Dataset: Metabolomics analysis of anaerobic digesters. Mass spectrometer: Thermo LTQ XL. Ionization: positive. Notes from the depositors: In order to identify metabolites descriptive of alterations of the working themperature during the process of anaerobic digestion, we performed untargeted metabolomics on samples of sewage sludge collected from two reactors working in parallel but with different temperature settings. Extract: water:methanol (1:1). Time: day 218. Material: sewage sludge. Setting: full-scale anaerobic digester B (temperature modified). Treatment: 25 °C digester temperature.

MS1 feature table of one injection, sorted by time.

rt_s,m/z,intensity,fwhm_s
404,276.277,2.9e4,7
404,274.239,2.5e4,16
404,286.119,1.1e4,7
404,274.318,1.1e4,11
405,274.259,4.8e4,18
405,275.271,3.7e4,21
405,274.252,2.8e4,14
405,274.251,2.6e4,13
405,274.310,1.9e4,6
405,400.357,8.6e3,13
406,274.237,2.7e4,4
406,274.248,2.4e4,16
406,274.306,1.5e4,14
406,274.221,9.4e3,6
406,256.258,8.5e3,6
406,274.326,7.9e3,14
407,230.247,7.6e4,14
407,274.297,2.0e4,22
407,112.888,1.5e4,15
407,274.320,8.7e3,11
407,277.282,7.8e3,9
407,112.625,7.8e3,16
409,272.258,2.8e5,8
409,368.425,1.8e4,9
410,330.311,8.8e4,7
410,96.921,1.3e4,13
410,541.261,9.7e3,18
410,545.524,8.7e3,5
411,242.284,2.0e5,23
411,275.283,2.6e4,13
411,306.080,1.7e4,16
411,146.093,1.0e4,28
412,287.116,5.2e4,20
412,274.295,2.4e4,14
413,274.246,1.4e4,12
413,258.243,2.2e4,8
413,303.308,1.4e4,30
413,274.330,1.1e4,12
413,318.279,9.4e3,13
414,284.098,2.0e5,17
